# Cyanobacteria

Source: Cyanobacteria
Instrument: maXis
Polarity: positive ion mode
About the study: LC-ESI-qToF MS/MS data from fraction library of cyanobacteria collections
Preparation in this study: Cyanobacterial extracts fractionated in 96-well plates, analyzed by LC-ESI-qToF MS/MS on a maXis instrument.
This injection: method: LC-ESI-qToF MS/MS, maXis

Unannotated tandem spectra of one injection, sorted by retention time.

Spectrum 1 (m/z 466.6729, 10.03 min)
116.9711 ... 590 | 141.0558 ... 551 | 149.0247 ... 577 | 154.0405 ... 577 | 214.2507 ... 551 | 240.2780 ... 628 | 242.2807 ... 898 | 265.9603 ... 1000 | 269.2281 ... 654 | 283.1744 ... 590 | 401.2007 ... 577 | 463.2696 ... 667 | 463.3000 ... 667 | 464.2987 ... 923

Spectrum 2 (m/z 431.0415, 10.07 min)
158.9636 ... 264 | 173.0813 ... 83 | 226.9500 ... 1000 | 227.9501 ... 95 | 228.0853 ... 88 | 294.9395 ... 88 | 295.0111 ... 75 | 347.9637 ... 87 | 362.2024 ... 82 | 362.9318 ... 99 | 417.2641 ... 72 | 428.2356 ... 88 | 429.2804 ... 138 | 429.3154 ... 103

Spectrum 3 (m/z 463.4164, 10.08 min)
158.9613 ... 633 | 174.9948 ... 783 | 226.9460 ... 950 | 242.2839 ... 733 | 265.9577 ... 733 | 346.8919 ... 767 | 381.1536 ... 800 | 397.2459 ... 800 | 418.9118 ... 750 | 460.7605 ... 850 | 461.0809 ... 733 | 461.1505 ... 1000 | 461.2817 ... 900 | 461.3555 ... 750

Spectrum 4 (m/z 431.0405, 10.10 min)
144.9797 ... 58 | 158.9613 ... 98 | 167.0377 ... 60 | 226.9506 ... 1000 | 227.9536 ... 101 | 228.9535 ... 95 | 261.1324 ... 60 | 294.9406 ... 57 | 362.9236 ... 71 | 366.2962 ... 58 | 415.2513 ... 150 | 428.2411 ... 66 | 429.1783 ... 95 | 429.3213 ... 131

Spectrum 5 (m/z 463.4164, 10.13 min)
73.9252 ... 448 | 159.0971 ... 540 | 198.0456 ... 506 | 226.9482 ... 1000 | 247.1617 ... 460 | 261.1839 ... 540 | 380.3348 ... 690 | 381.1462 ... 529 | 393.1994 ... 816 | 394.2383 ... 494 | 452.2844 ... 483 | 460.3938 ... 575 | 461.2766 ... 460 | 461.3254 ... 735

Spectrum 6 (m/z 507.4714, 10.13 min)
210.1156 ... 573 | 243.1245 ... 560 | 358.2905 ... 800 | 364.1783 ... 587 | 370.1906 ... 587 | 391.2101 ... 587 | 399.2316 ... 693 | 437.2294 ... 1000 | 451.8064 ... 707 | 465.3270 ... 654 | 471.1069 ... 613 | 504.2756 ... 680 | 505.3306 ... 640 | 505.3761 ... 627

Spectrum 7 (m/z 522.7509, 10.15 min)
109.0828 ... 369 | 158.9642 ... 383 | 165.0417 ... 369 | 184.8923 ... 586 | 213.0706 ... 481 | 249.0767 ... 436 | 278.0958 ... 339 | 363.2868 ... 444 | 418.2652 ... 353 | 485.7839 ... 353 | 515.1328 ... 346 | 519.3598 ... 436 | 520.2437 ... 369 | 520.5830 ... 1000

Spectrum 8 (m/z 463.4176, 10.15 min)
158.9592 ... 381 | 198.9567 ... 390 | 226.9515 ... 559 | 242.2830 ... 331 | 257.0812 ... 356 | 308.8987 ... 441 | 356.1135 ... 381 | 393.2041 ... 1000 | 399.2159 ... 347 | 420.1635 ... 339 | 460.2873 ... 407 | 460.9834 ... 313 | 461.2600 ... 365 | 461.4748 ... 398

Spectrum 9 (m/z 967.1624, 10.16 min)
129.9848 ... 85 | 226.9500 ... 210 | 265.9606 ... 89 | 357.1392 ... 89 | 371.1523 ... 145 | 421.2614 ... 93 | 430.9117 ... 105 | 447.9158 ... 111 | 494.5642 ... 1000 | 495.2970 ... 384 | 495.3561 ... 89 | 495.5659 ... 461 | 496.2984 ... 257 | 502.3342 ... 95

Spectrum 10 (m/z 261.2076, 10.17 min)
258.2805 ... 873 | 259.0774 ... 963 | 259.1221 ... 1000 | 259.1524 ... 799 | 259.2741 ... 746

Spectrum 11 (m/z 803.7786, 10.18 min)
125.0599 ... 31 | 200.9569 ... 30 | 226.9547 ... 112 | 301.1391 ... 105 | 413.2650 ... 1000 | 414.2682 ... 233 | 415.2717 ... 69 | 746.4987 ... 30 | 800.4698 ... 34

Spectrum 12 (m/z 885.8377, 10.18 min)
226.9502 ... 98 | 227.9546 ... 89 | 301.1464 ... 122 | 362.9150 ... 87 | 413.2647 ... 373 | 414.2672 ... 79 | 415.1941 ... 83 | 492.5558 ... 114 | 494.5654 ... 526 | 495.3006 ... 1000 | 495.5646 ... 353 | 496.2994 ... 267 | 496.5701 ... 92 | 497.3074 ... 116

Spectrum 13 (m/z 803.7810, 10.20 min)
158.9662 ... 103 | 174.1219 ... 78 | 189.0142 ... 66 | 226.9458 ... 224 | 242.9219 ... 59 | 294.0514 ... 60 | 301.1389 ... 116 | 371.1744 ... 60 | 413.2651 ... 1000 | 414.2688 ... 275 | 415.2585 ... 63 | 498.8986 ... 102 | 695.1234 ... 60 | 789.1434 ... 65

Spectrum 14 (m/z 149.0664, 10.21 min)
67.0694 ... 57 | 105.9524 ... 323 | 108.0832 ... 94 | 120.0780 ... 118 | 121.0872 ... 74 | 122.0916 ... 89 | 123.9629 ... 230 | 126.1099 ... 63 | 132.1049 ... 83 | 133.1085 ... 65 | 133.9612 ... 201 | 134.0960 ... 69 | 135.1041 ... 1000 | 146.9869 ... 79

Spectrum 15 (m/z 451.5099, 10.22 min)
114.0629 ... 524 | 123.1136 ... 571 | 135.1175 ... 524 | 201.8571 ... 429 | 311.3363 ... 547 | 381.2887 ... 452 | 393.1947 ... 429 | 407.2208 ... 559 | 413.2508 ... 345 | 414.2701 ... 464 | 435.2170 ... 440 | 449.1988 ... 452 | 449.2879 ... 1000

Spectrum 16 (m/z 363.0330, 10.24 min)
149.0244 ... 89 | 150.0268 ... 82 | 158.9627 ... 582 | 163.1446 ... 70 | 226.9512 ... 1000 | 227.9548 ... 74 | 300.2135 ... 80 | 321.1576 ... 74 | 342.2887 ... 79 | 345.2731 ... 74 | 360.3208 ... 74 | 361.1091 ... 202 | 361.1477 ... 361 | 361.3404 ... 87

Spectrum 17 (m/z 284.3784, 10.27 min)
51.0042 ... 640 | 106.9934 ... 562 | 109.1029 ... 607 | 133.0877 ... 494 | 163.1725 ... 640 | 166.0545 ... 506 | 168.1739 ... 517 | 201.0320 ... 562 | 216.9211 ... 607 | 239.1499 ... 506 | 243.8838 ... 517 | 247.0947 ... 427 | 265.0585 ... 472 | 266.2831 ... 1000

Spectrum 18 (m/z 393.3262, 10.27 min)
149.0244 ... 1000 | 184.8868 ... 896 | 265.9598 ... 1000 | 362.1895 ... 979 | 391.1096 ... 771 | 391.2276 ... 792 | 391.2552 ... 771 | 391.2946 ... 979

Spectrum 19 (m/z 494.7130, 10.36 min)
109.1074 ... 179 | 134.0927 ... 168 | 158.9618 ... 330 | 166.0935 ... 165 | 226.9506 ... 1000 | 238.9477 ... 197 | 270.3166 ... 269 | 288.9186 ... 333 | 362.9290 ... 505 | 409.1949 ... 219 | 427.2860 ... 616 | 428.3010 ... 172 | 455.1244 ... 201 | 492.5472 ... 502

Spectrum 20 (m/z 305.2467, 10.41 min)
112.1230 ... 434 | 162.9931 ... 506 | 205.1214 ... 482 | 212.2350 ... 506 | 212.8412 ... 422 | 218.8687 ... 530 | 236.0905 ... 434 | 236.9870 ... 458 | 259.1974 ... 530 | 281.8944 ... 446 | 303.1089 ... 482 | 303.1448 ... 988 | 303.1892 ... 1000 | 305.2425 ... 434

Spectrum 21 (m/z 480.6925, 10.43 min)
123.1208 ... 1000 | 220.9698 ... 929 | 226.9527 ... 857 | 247.2059 ... 893 | 308.9972 ... 946 | 329.1747 ... 857 | 335.2271 ... 803 | 357.8243 ... 785 | 397.1420 ... 803 | 437.8381 ... 750 | 440.2769 ... 821 | 478.2384 ... 821 | 478.2732 ... 1000 | 478.8009 ... 875

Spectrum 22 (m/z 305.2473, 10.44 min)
163.1533 ... 525 | 227.2034 ... 487 | 303.1137 ... 1000 | 303.1369 ... 680

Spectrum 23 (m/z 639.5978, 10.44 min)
158.9619 ... 594 | 200.9573 ... 554 | 226.9482 ... 1000 | 259.1561 ... 662 | 279.1955 ... 689 | 300.9674 ... 540 | 306.8988 ... 581 | 331.0472 ... 594 | 391.1911 ... 567 | 417.7938 ... 608 | 430.9187 ... 662 | 529.3372 ... 635 | 637.3439 ... 959 | 637.4700 ... 716

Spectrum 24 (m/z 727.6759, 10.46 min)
216.9316 ... 465 | 226.9536 ... 1000 | 319.9015 ... 439 | 331.1043 ... 509 | 362.9223 ... 526 | 456.8389 ... 605 | 592.8104 ... 544 | 595.8768 ... 439 | 657.3577 ... 588 | 662.8376 ... 465 | 685.4385 ... 789 | 725.3676 ... 447 | 725.4380 ... 623 | 725.4967 ... 675

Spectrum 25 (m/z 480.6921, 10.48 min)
242.2839 ... 823 | 292.1539 ... 621 | 346.8841 ... 595 | 362.9255 ... 582 | 393.1911 ... 646 | 427.4942 ... 595 | 430.9067 ... 570 | 441.2926 ... 1000 | 442.2969 ... 684 | 465.2064 ... 621 | 468.3588 ... 608 | 474.2943 ... 709 | 476.3108 ... 621 | 477.4839 ... 684

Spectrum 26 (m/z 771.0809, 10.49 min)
205.7771 ... 111 | 226.9498 ... 1000 | 227.9498 ... 271 | 294.9379 ... 102 | 296.9481 ... 102 | 362.9243 ... 429 | 430.9121 ... 111 | 485.1007 ... 104 | 498.8989 ... 243 | 499.8980 ... 128 | 621.4088 ... 121 | 634.8735 ... 215 | 702.8890 ... 154 | 730.4929 ... 111

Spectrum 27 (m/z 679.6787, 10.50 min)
200.8888 ... 605 | 226.9501 ... 902 | 263.1193 ... 630 | 265.9573 ... 593 | 313.2740 ... 864 | 337.2395 ... 580 | 434.8688 ... 630 | 472.9152 ... 951 | 474.9618 ... 655 | 613.3356 ... 1000 | 614.3633 ... 655 | 661.4439 ... 667 | 676.4946 ... 617 | 677.4736 ... 926

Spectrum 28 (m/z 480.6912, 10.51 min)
191.0878 ... 177 | 223.0619 ... 154 | 242.2803 ... 193 | 243.9499 ... 148 | 257.3135 ... 145 | 272.0761 ... 148 | 415.2868 ... 177 | 438.5111 ... 158 | 441.2944 ... 1000 | 442.3052 ... 312 | 451.2304 ... 190 | 474.8184 ... 148 | 478.2659 ... 183 | 478.4977 ... 148

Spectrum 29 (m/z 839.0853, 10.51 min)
158.9627 ... 241 | 197.9808 ... 113 | 226.9513 ... 1000 | 227.9559 ... 147 | 252.8710 ... 117 | 265.9704 ... 105 | 362.9247 ... 207 | 430.9110 ... 239 | 522.8641 ... 127 | 566.8828 ... 390 | 634.8807 ... 129 | 702.8467 ... 171 | 771.4871 ... 109 | 837.5653 ... 127

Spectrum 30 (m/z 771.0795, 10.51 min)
158.9663 ... 134 | 226.9495 ... 1000 | 266.9805 ... 119 | 358.0149 ... 101 | 362.9241 ... 196 | 385.1411 ... 107 | 430.9127 ... 168 | 498.8946 ... 204 | 499.8922 ... 130 | 566.8951 ... 134 | 582.7724 ... 101 | 608.8652 ... 107 | 634.8807 ... 237 | 767.5398 ... 136

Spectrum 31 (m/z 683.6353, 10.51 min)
170.1203 ... 506 | 182.1114 ... 506 | 184.8886 ... 655 | 206.9976 ... 598 | 226.9490 ... 1000 | 295.1578 ... 609 | 350.8643 ... 575 | 430.9230 ... 552 | 495.4049 ... 517 | 503.3278 ... 540 | 521.3701 ... 563 | 605.8888 ... 540 | 679.4611 ... 517 | 680.4848 ... 804

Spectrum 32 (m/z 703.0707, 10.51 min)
158.9660 ... 258 | 226.9498 ... 1000 | 252.8710 ... 111 | 294.9411 ... 319 | 297.8987 ... 122 | 363.9232 ... 118 | 387.9655 ... 100 | 411.1977 ... 98 | 430.8454 ... 107 | 430.9100 ... 668 | 431.0045 ... 103 | 498.8993 ... 242 | 566.8950 ... 127 | 701.3823 ... 194

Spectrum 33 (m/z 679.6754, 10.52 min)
133.0832 ... 424 | 200.9489 ... 737 | 261.1094 ... 398 | 320.8587 ... 432 | 404.9118 ... 542 | 409.1990 ... 449 | 519.3665 ... 772 | 521.3729 ... 466 | 573.3582 ... 416 | 611.9277 ... 407 | 613.3240 ... 458 | 645.4666 ... 483 | 677.4012 ... 568 | 677.4977 ... 1000

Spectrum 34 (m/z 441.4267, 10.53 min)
156.0101 ... 505 | 165.0107 ... 473 | 187.0962 ... 483 | 236.9865 ... 549 | 237.9953 ... 571 | 262.8840 ... 494 | 275.1057 ... 560 | 276.1113 ... 494 | 306.8904 ... 483 | 315.1565 ... 648 | 401.2729 ... 659 | 438.2463 ... 758 | 439.2462 ... 747 | 439.2762 ... 1000

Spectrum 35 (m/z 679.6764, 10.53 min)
132.9800 ... 317 | 169.0788 ... 311 | 200.9510 ... 331 | 211.0536 ... 324 | 226.9475 ... 831 | 269.8524 ... 344 | 270.9746 ... 432 | 338.9482 ... 317 | 409.4125 ... 331 | 519.3610 ... 1000 | 520.3707 ... 554 | 593.4019 ... 331 | 613.3307 ... 459 | 677.4900 ... 486

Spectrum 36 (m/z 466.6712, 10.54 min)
143.1074 ... 436 | 159.9663 ... 400 | 226.9521 ... 445 | 254.1414 ... 545 | 260.9327 ... 427 | 356.1877 ... 455 | 423.3210 ... 409 | 427.2790 ... 1000 | 427.9677 ... 427 | 428.2791 ... 455 | 446.3623 ... 409 | 463.7785 ... 418 | 464.3173 ... 618 | 464.7878 ... 491

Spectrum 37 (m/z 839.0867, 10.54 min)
62.9077 ... 115 | 129.9822 ... 111 | 158.9583 ... 152 | 226.9497 ... 1000 | 226.9927 ... 141 | 312.0182 ... 104 | 362.9289 ... 180 | 430.9163 ... 299 | 498.9048 ... 158 | 566.8868 ... 350 | 567.8911 ... 127 | 634.8744 ... 223 | 702.8629 ... 174 | 771.5296 ... 104

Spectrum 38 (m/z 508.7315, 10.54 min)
142.0502 ... 904 | 287.1089 ... 769 | 306.8891 ... 981 | 375.8194 ... 1000 | 383.1914 ... 807 | 444.8922 ... 866 | 453.7997 ... 807 | 465.1954 ... 981 | 471.1000 ... 961 | 505.3236 ... 866 | 506.3052 ... 866 | 506.3411 ... 769 | 506.3724 ... 884 | 506.7933 ... 788

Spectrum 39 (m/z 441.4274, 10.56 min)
101.9748 ... 613 | 173.0182 ... 627 | 222.9043 ... 720 | 226.9456 ... 1000 | 273.0909 ... 627 | 287.1322 ... 600 | 306.8881 ... 627 | 371.1626 ... 547 | 375.9810 ... 587 | 399.2641 ... 853 | 438.3733 ... 547 | 438.7733 ... 560 | 439.2047 ... 573 | 439.2802 ... 947

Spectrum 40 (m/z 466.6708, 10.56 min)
158.9863 ... 354 | 188.1043 ... 370 | 228.7946 ... 323 | 237.1671 ... 488 | 243.2479 ... 323 | 265.9681 ... 433 | 362.9102 ... 339 | 374.4241 ... 323 | 401.9384 ... 323 | 427.2754 ... 882 | 463.7784 ... 677 | 464.2674 ... 1000 | 464.3043 ... 906 | 464.7636 ... 354

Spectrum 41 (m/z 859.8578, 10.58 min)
158.9583 ... 94 | 226.9472 ... 250 | 317.9012 ... 96 | 388.8307 ... 120 | 430.9194 ... 94 | 439.2953 ... 93 | 441.2926 ... 1000 | 442.2976 ... 376 | 443.3066 ... 122 | 455.2848 ... 118 | 498.8961 ... 165 | 508.5915 ... 91 | 857.2994 ... 108 | 857.4924 ... 112

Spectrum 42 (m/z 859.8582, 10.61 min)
197.9900 ... 37 | 226.9502 ... 74 | 265.9715 ... 40 | 315.1584 ... 39 | 320.8558 ... 35 | 362.9229 ... 42 | 375.2541 ... 33 | 430.8997 ... 81 | 441.2970 ... 1000 | 442.3003 ... 361 | 442.3893 ... 40 | 443.3027 ... 71 | 461.0268 ... 34 | 855.6917 ... 37

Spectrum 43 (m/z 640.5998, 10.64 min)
122.0962 ... 582 | 142.9339 ... 459 | 218.0804 ... 470 | 226.9473 ... 796 | 232.9914 ... 490 | 256.9630 ... 470 | 269.9443 ... 449 | 299.1574 ... 653 | 401.9593 ... 572 | 403.2367 ... 459 | 603.4241 ... 500 | 606.3699 ... 459 | 607.5223 ... 470 | 637.3973 ... 1000

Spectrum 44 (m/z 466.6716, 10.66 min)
127.1461 ... 322 | 149.0228 ... 384 | 214.2163 ... 322 | 226.9503 ... 589 | 264.9239 ... 329 | 265.9575 ... 1000 | 265.9936 ... 459 | 295.1789 ... 274 | 419.3129 ... 425 | 420.3101 ... 281 | 427.2744 ... 349 | 463.3098 ... 267 | 463.7796 ... 603 | 464.3068 ... 507

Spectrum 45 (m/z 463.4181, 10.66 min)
122.1006 ... 379 | 158.9676 ... 483 | 183.2169 ... 440 | 217.9247 ... 345 | 226.9557 ... 448 | 259.1172 ... 353 | 293.1902 ... 534 | 325.0663 ... 353 | 389.2095 ... 405 | 393.2116 ... 914 | 396.1802 ... 457 | 419.3161 ... 1000 | 420.3141 ... 362 | 460.2955 ... 422

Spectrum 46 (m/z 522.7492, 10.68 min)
123.0856 ... 410 | 174.0911 ... 500 | 184.0667 ... 377 | 184.8852 ... 1000 | 211.1412 ... 500 | 252.8721 ... 754 | 270.3234 ... 557 | 272.1265 ... 377 | 320.8613 ... 566 | 441.3073 ... 713 | 442.3006 ... 1000 | 458.9402 ... 377 | 490.8297 ... 484 | 520.5824 ... 557

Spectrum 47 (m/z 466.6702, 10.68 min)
215.1322 ... 474 | 226.9521 ... 547 | 265.9581 ... 874 | 276.1725 ... 453 | 293.1723 ... 526 | 329.1315 ... 463 | 419.3144 ... 495 | 420.3299 ... 547 | 427.2792 ... 885 | 427.3358 ... 453 | 463.3024 ... 716 | 463.7760 ... 747 | 464.2798 ... 1000 | 464.3694 ... 684

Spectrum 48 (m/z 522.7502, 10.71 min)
252.8830 ... 443 | 270.3157 ... 814 | 320.8710 ... 557 | 437.2315 ... 732 | 440.1611 ... 433 | 441.2989 ... 835 | 442.3031 ... 742 | 453.3404 ... 484 | 455.2700 ... 742 | 457.8378 ... 433 | 504.3224 ... 433 | 520.5778 ... 1000 | 521.2247 ... 691 | 522.7452 ... 464

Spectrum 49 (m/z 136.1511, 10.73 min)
51.9498 ... 196 | 94.0624 ... 162 | 106.0666 ... 419 | 107.0755 ... 380 | 107.0966 ... 205 | 120.0835 ... 358 | 121.0866 ... 1000 | 121.1140 ... 192 | 121.1452 ... 131 | 122.0912 ... 349 | 134.0975 ... 205

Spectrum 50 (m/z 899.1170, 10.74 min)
158.9676 ... 113 | 226.9493 ... 214 | 352.8077 ... 99 | 427.8721 ... 120 | 460.2214 ... 130 | 480.5494 ... 1000 | 481.5545 ... 642 | 482.5296 ... 300 | 484.5308 ... 117 | 498.9179 ... 99 | 518.2367 ... 113 | 609.2628 ... 99 | 656.3932 ... 94 | 895.5940 ... 124

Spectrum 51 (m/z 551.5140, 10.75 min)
130.1580 ... 282 | 135.0055 ... 308 | 156.0089 ... 366 | 166.0872 ... 346 | 201.0711 ... 276 | 226.9519 ... 276 | 298.3478 ... 417 | 359.2274 ... 333 | 465.2449 ... 462 | 481.2563 ... 1000 | 483.2968 ... 282 | 549.3113 ... 333 | 549.6227 ... 295 | 549.8455 ... 340

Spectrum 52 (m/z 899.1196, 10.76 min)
158.9613 ... 137 | 226.9500 ... 159 | 357.8975 ... 87 | 362.9237 ... 115 | 400.8976 ... 85 | 480.5500 ... 1000 | 481.5520 ... 484 | 482.5296 ... 194 | 483.5380 ... 106 | 518.7094 ... 84 | 550.6016 ... 85 | 634.3115 ... 95 | 715.8710 ... 85 | 897.6140 ... 125

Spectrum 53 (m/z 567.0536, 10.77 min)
158.9623 ... 278 | 226.8741 ... 129 | 226.9495 ... 1000 | 236.9633 ... 132 | 265.9648 ... 178 | 273.1388 ... 162 | 294.9350 ... 267 | 362.9251 ... 385 | 363.9240 ... 307 | 403.1625 ... 162 | 430.9111 ... 396 | 529.8145 ... 129 | 563.3438 ... 129 | 565.3734 ... 191

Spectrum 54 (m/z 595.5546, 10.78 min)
173.0824 ... 420 | 189.0892 ... 382 | 226.9493 ... 641 | 252.8770 ... 504 | 294.9388 ... 443 | 375.2046 ... 382 | 394.3780 ... 488 | 430.9187 ... 550 | 482.7708 ... 405 | 525.2855 ... 825 | 526.2895 ... 1000 | 562.8575 ... 397 | 563.3485 ... 397 | 593.4276 ... 672

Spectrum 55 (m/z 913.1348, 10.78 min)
158.9656 ... 92 | 162.0475 ... 82 | 165.0167 ... 92 | 226.9518 ... 156 | 362.9249 ... 113 | 430.9103 ... 78 | 441.2889 ... 83 | 492.5475 ... 111 | 494.5656 ... 1000 | 495.5722 ... 291 | 496.5652 ... 156 | 560.7354 ... 82 | 570.8869 ... 85 | 776.7164 ... 83

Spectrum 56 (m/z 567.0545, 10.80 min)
158.9617 ... 198 | 162.0143 ... 76 | 226.9518 ... 696 | 265.9576 ... 250 | 284.2953 ... 71 | 294.9380 ... 446 | 362.9244 ... 574 | 363.9335 ... 161 | 430.9126 ... 1000 | 431.9228 ... 262 | 441.2969 ... 89 | 498.8979 ... 105 | 564.6267 ... 81 | 565.3119 ... 94

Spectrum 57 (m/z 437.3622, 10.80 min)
145.0855 ... 495 | 160.0928 ... 438 | 185.8999 ... 562 | 189.0150 ... 427 | 199.0974 ... 528 | 218.9221 ... 551 | 252.8695 ... 1000 | 300.9636 ... 450 | 371.1645 ... 416 | 371.2373 ... 506 | 372.1694 ... 450 | 390.8608 ... 416 | 434.2050 ... 416 | 434.2881 ... 686

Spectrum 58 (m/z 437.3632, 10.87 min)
184.8969 ... 676 | 217.0568 ... 779 | 235.0649 ... 618 | 242.2876 ... 1000 | 260.9884 ... 676 | 263.1335 ... 662 | 267.2549 ... 647 | 270.3309 ... 647 | 320.8631 ... 662 | 375.1887 ... 794 | 434.2198 ... 662 | 434.3068 ... 662 | 435.2230 ... 676 | 435.2741 ... 720

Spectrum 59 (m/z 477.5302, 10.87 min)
127.1538 ... 333 | 133.0866 ... 303 | 141.1274 ... 310 | 164.9347 ... 268 | 226.9678 ... 327 | 256.3032 ... 447 | 270.9832 ... 280 | 343.9940 ... 333 | 412.9242 ... 274 | 415.2643 ... 298 | 441.2997 ... 1000 | 446.2801 ... 303 | 459.2704 ... 435 | 474.1055 ... 274

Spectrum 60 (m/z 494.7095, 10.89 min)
158.9630 ... 201 | 226.9518 ... 1000 | 242.2807 ... 315 | 256.9640 ... 196 | 270.3279 ... 232 | 362.9293 ... 210 | 373.0801 ... 196 | 425.2782 ... 218 | 429.1828 ... 205 | 435.3403 ... 214 | 453.7775 ... 232 | 455.3121 ... 445 | 456.3140 ... 288 | 492.5558 ... 349
